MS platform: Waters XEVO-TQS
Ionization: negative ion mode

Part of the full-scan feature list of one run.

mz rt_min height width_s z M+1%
58.883 3.36 2.8e7 14 - -
59.011 3.36 2.7e7 16 - -
59.267 3.36 2.2e7 14 - -
58.563 3.36 2.2e7 16 - -
59.331 3.36 1.8e7 12 - -
58.691 3.40 2.4e7 16 - -
58.499 3.40 1.5e7 14 - -
58.755 3.43 3.0e7 14 - -
59.075 3.43 2.7e7 14 - -
58.947 3.43 2.6e7 16 - -
59.203 3.43 2.0e7 16 - -
58.819 3.47 3.2e7 16 - -
58.627 3.74 3.1e7 14 - -
58.755 3.74 3.0e7 16 - -
58.947 3.74 2.9e7 16 - -
58.691 3.74 2.9e7 14 - -
59.011 3.74 2.8e7 16 - -
58.883 3.74 2.7e7 16 - -
58.563 3.74 2.4e7 14 - -
59.267 3.74 2.3e7 14 - -
58.499 3.74 1.5e7 14 - -
58.819 3.81 2.9e7 16 - -
59.139 3.81 2.9e7 16 - -
59.075 3.81 2.8e7 14 - -
59.203 3.81 2.4e7 16 - -
59.331 3.81 1.5e7 16 - -
58.627 4.08 2.7e7 16 - -
59.267 4.11 2.4e7 14 - -
59.075 4.11 2.4e7 16 - -
59.203 4.11 2.3e7 14 - -
59.331 4.11 1.6e7 14 - -
58.819 4.18 3.7e7 14 - -
58.883 4.18 3.7e7 14 - -
58.947 4.18 3.2e7 14 - -
59.011 4.18 3.2e7 14 - -
58.755 4.18 2.7e7 16 - -
59.139 4.18 2.3e7 14 - -
58.563 4.18 2.0e7 16 - -
58.499 4.18 1.6e7 16 - -
58.691 4.21 2.8e7 16 - -
59.075 4.45 3.2e7 14 - -
59.139 4.45 2.8e7 14 - -
59.331 4.45 1.3e7 14 - -
58.627 4.49 2.4e7 14 - -
58.755 4.52 3.3e7 14 - -
58.819 4.52 2.5e7 14 - -
58.691 4.52 2.3e7 14 - -
58.499 4.52 1.6e7 14 - -
58.947 4.55 3.1e7 14 - -
59.011 4.55 2.5e7 16 - -
58.883 4.55 2.5e7 18 - -
58.563 4.55 1.9e7 14 - -
59.267 4.55 1.8e7 14 - -
235.122 4.55 1.6e7 63 - -
234.482 4.79 2.0e7 96 - -
58.947 4.83 2.5e7 14 - -
58.883 4.83 2.4e7 14 - -
58.755 4.83 2.2e7 16 - -
58.563 4.83 1.7e7 16 - -
231.024 4.83 1.5e7 75 - -
230.512 4.83 1.4e7 98 - -
235.186 4.83 1.4e7 18 - -
59.011 4.86 2.3e7 14 - -
133.237 4.89 1.7e7 14 - -
59.075 4.93 2.1e7 14 - -
135.223 4.93 1.7e7 16 - -
135.287 4.96 1.3e7 16 - -
132.917 5.20 2.6e7 63 - -
58.691 5.20 2.1e7 16 - -
59.267 5.20 1.7e7 16 - -
133.237 5.20 1.5e7 18 - -
233.201 5.20 1.5e7 65 - -
59.203 5.23 1.8e7 16 - -
58.563 5.23 1.5e7 14 - -
58.499 5.23 1.3e7 14 - -
231.152 5.23 1.3e7 61 - -
58.755 5.27 2.4e7 14 - -
58.819 5.27 2.1e7 14 - -
59.011 5.27 2.1e7 16 - -
58.627 5.27 1.6e7 16 - -
59.139 5.30 2.3e7 14 - -
58.883 5.30 2.2e7 14 - -
58.947 5.30 2.1e7 14 - -
59.075 5.30 2.0e7 16 - -
59.075 5.57 2.2e7 16 - -
59.139 5.57 2.1e7 14 - -
59.011 5.57 2.0e7 14 - -
59.203 5.57 1.8e7 14 - -
58.819 5.57 1.8e7 16 - -
58.883 5.57 1.8e7 16 - -
135.223 5.57 1.6e7 16 - -
134.518 5.61 2.5e7 92 - -
133.109 5.61 2.1e7 22 - -
58.755 5.61 2.0e7 14 - -
58.691 5.61 1.9e7 14 - -
58.947 5.61 1.8e7 16 - -
136.760 5.61 1.3e7 22 - -
135.287 5.61 1.3e7 14 - -
58.627 5.64 1.6e7 14 - -
136.888 5.64 1.2e7 20 - -
132.789 5.68 2.7e7 18 - -
134.582 5.68 2.5e7 24 - -
58.563 5.68 1.5e7 16 - -
59.267 5.68 1.3e7 14 - -
133.045 5.95 2.5e7 43 - -
134.710 5.95 2.5e7 92 - -
59.011 5.95 1.7e7 18 - -
59.267 5.95 1.3e7 14 - -
134.902 5.98 2.7e7 88 - -
134.774 5.98 2.4e7 112 - -
58.819 5.98 1.9e7 14 - -
58.755 5.98 1.9e7 14 - -
58.883 5.98 1.8e7 14 - -
59.075 6.02 1.7e7 14 - -
58.691 6.02 1.4e7 16 - -
132.597 6.05 2.4e7 106 - -
58.947 6.05 1.9e7 14 - -
132.469 6.05 1.8e7 65 - -
135.287 6.05 1.4e7 14 - -
296.979 6.19 1.8e7 12 - -
297.171 6.19 1.6e7 12 - -
296.915 6.19 1.5e7 12 - -
297.107 6.19 1.4e7 12 - -
297.043 6.19 1.3e7 10 - -
297.299 6.19 1.3e7 10 - -
297.235 6.19 1.2e7 12 - -
135.223 6.32 2.0e7 16 - -
132.405 6.32 1.8e7 22 - -
58.627 6.32 1.7e7 14 - -
58.819 6.32 1.4e7 14 - -
58.755 6.32 1.3e7 14 - -
58.691 6.32 1.3e7 14 - -
132.853 6.36 2.5e7 22 - -
132.981 6.36 2.3e7 43 - -
133.237 6.36 1.6e7 14 - -
59.011 6.36 1.6e7 10 - -
58.947 6.36 1.5e7 12 - -
59.203 6.36 1.3e7 16 - -
134.646 6.39 2.8e7 67 - -
135.031 6.39 2.7e7 22 - -
135.159 6.39 2.5e7 16 - -
132.661 6.39 2.4e7 24 - -
132.533 6.39 2.1e7 22 - -
133.173 6.39 1.9e7 16 - -
135.287 6.39 1.5e7 14 - -
311.002 6.42 6.7e7 8 - -
310.938 6.42 6.0e7 8 - -
311.258 6.42 5.7e7 8 - -
311.066 6.42 5.7e7 8 - -
311.194 6.42 5.7e7 8 - -
310.874 6.42 5.6e7 8 - -
311.450 6.42 5.4e7 8 - -
311.130 6.42 5.2e7 10 - -
311.386 6.42 5.2e7 10 - -
311.515 6.42 5.0e7 8 - -
311.322 6.42 5.0e7 10 - -
311.579 6.42 4.9e7 8 - -
310.810 6.42 4.9e7 8 - -
310.746 6.42 4.5e7 10 - -
311.643 6.42 4.2e7 8 - -
311.707 6.42 3.4e7 8 - -
310.682 6.42 3.2e7 10 - -
135.095 6.42 2.5e7 41 - -
311.771 6.42 2.2e7 8 - -
311.835 6.42 1.8e7 8 - -
310.618 6.42 1.8e7 10 - -
311.899 6.42 1.7e7 8 - -
134.390 6.42 1.6e7 131 - -
311.963 6.42 1.3e7 10 - -
312.539 6.42 1.2e7 10 - -
325.025 6.66 1.1e8 12 - -
324.897 6.66 1.1e8 12 - -
324.961 6.66 1.1e8 12 - -
325.153 6.66 1.0e8 10 - -
325.217 6.66 1.0e8 10 - -
325.089 6.66 1.0e8 12 - -
324.833 6.66 9.7e7 12 - -
325.345 6.66 9.6e7 10 - -
325.281 6.66 9.5e7 10 - -
325.409 6.66 9.5e7 10 - -
325.473 6.66 8.8e7 10 - -
324.769 6.66 8.4e7 12 - -
325.601 6.66 8.3e7 10 - -
325.537 6.66 8.0e7 12 - -
325.665 6.66 6.0e7 12 - -
324.705 6.66 5.9e7 12 - -
325.730 6.66 5.5e7 12 - -
325.794 6.66 3.7e7 12 - -
325.922 6.66 3.4e7 10 - -
325.858 6.66 3.1e7 12 - -
326.114 6.66 2.6e7 10 - -
325.986 6.66 2.5e7 12 - -
326.242 6.66 2.4e7 10 - -
324.641 6.66 2.3e7 12 - -
326.306 6.66 2.1e7 12 - -
326.050 6.66 2.1e7 12 - -
326.562 6.66 1.9e7 10 - -
326.434 6.66 1.9e7 10 - -
326.178 6.66 1.8e7 12 - -
326.370 6.66 1.6e7 12 - -
